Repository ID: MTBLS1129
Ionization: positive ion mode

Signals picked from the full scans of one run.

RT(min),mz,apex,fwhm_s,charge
3.11,795.421,4.8e3,3,2
3.12,243.206,1.9e4,3,-
3.12,497.212,1.2e4,3,3
3.12,402.931,7.8e3,3,-
3.12,553.305,6.1e3,1,-
3.12,587.312,5.6e3,3,2
3.12,804.358,5.5e3,3,1
3.12,619.706,4.9e3,2,-
3.12,451.219,2.7e4,3,-
3.12,552.810,1.8e4,2,-
3.12,506.519,1.1e4,3,-
3.12,402.679,8.0e3,3,2
3.12,453.267,7.7e3,3,3
3.12,556.327,7.4e3,3,3
3.12,615.359,7.0e3,3,-
3.12,675.017,6.5e3,2,3
3.12,864.891,6.5e3,2,-
3.12,658.349,5.3e3,4,-
3.12,506.764,5.3e3,2,-
3.12,745.317,5.1e3,2,2
3.12,401.273,4.9e3,2,-
3.13,633.321,9.9e3,3,1
3.13,506.266,9.1e3,3,2
3.13,614.847,6.1e3,2,-
3.13,564.278,6.0e3,2,-
3.13,636.376,6.0e3,3,1
3.13,664.137,6.0e3,3,-
3.13,432.951,5.7e3,3,2
3.13,433.200,5.4e3,3,-
3.13,571.939,4.9e3,2,3
3.13,560.303,4.7e3,1,-
3.13,576.930,1.1e4,2,3
3.13,751.416,8.4e3,2,2
3.13,614.384,6.9e3,2,-
3.13,712.421,6.5e3,3,-
3.13,663.936,5.8e3,2,-
3.13,856.422,5.7e3,3,3
3.13,664.339,5.6e3,4,-
3.13,257.975,5.0e3,18,-
3.14,501.288,1.4e4,3,3
3.14,492.247,5.7e3,2,-
3.14,422.548,1.1e4,3,3
3.14,561.787,5.2e3,2,-
3.14,617.987,5.0e3,2,3
3.14,677.689,4.9e3,3,-
3.15,273.169,1.1e4,3,-
3.15,612.325,7.6e3,3,2
3.15,724.844,7.5e3,3,2
3.15,597.305,7.0e3,3,-
3.15,444.262,6.8e3,3,2
3.15,713.421,6.8e3,3,1
3.15,786.711,5.3e3,3,3
3.15,677.701,4.8e3,2,-
3.15,581.324,2.3e4,2,-
3.15,299.149,1.6e4,2,2
3.15,516.303,1.4e4,3,1
3.15,724.345,1.3e4,3,2
3.15,677.358,8.9e3,3,-
3.15,229.142,8.2e3,6,-
3.15,638.816,5.8e3,3,2
3.16,260.185,1.4e4,2,-
3.16,549.317,9.9e3,3,2
3.16,597.292,6.6e3,4,-
3.16,239.088,6.1e3,3,-
3.16,217.107,5.1e3,3,-
3.16,582.340,4.8e3,3,-
3.16,572.832,2.0e4,2,2
3.16,541.243,1.7e4,2,3
3.16,439.242,1.5e4,2,2
3.16,603.313,1.0e4,3,-
3.16,557.939,9.7e3,2,3
3.16,840.448,9.5e3,2,1
3.16,617.255,9.2e3,2,2
3.16,411.844,8.5e3,2,-
3.16,904.884,7.8e3,3,2
3.16,406.432,6.0e3,2,-
3.16,742.895,5.8e3,3,2
3.16,811.359,5.2e3,2,1
3.16,609.281,5.2e3,3,2
3.16,562.305,5.1e3,2,-
3.17,567.605,1.7e4,3,3
3.17,406.183,9.2e3,2,2
3.17,623.292,5.2e3,3,-
3.17,627.046,4.7e3,2,-
3.17,551.531,2.3e4,3,2
3.17,734.700,2.1e4,3,3
3.17,847.427,2.0e4,2,2
3.17,850.903,1.5e4,2,2
3.17,822.740,1.0e4,3,3
3.17,850.404,8.7e3,3,-
3.17,720.856,8.2e3,2,-
3.17,495.937,7.7e3,3,3
3.17,580.262,6.8e3,2,-
3.17,535.954,5.5e3,2,-
3.18,551.281,2.1e4,3,2
3.18,443.259,9.7e3,3,2
3.18,577.938,9.7e3,3,3
3.18,560.768,6.4e3,3,2
3.18,561.017,6.3e3,3,2
3.18,433.707,5.1e3,2,2
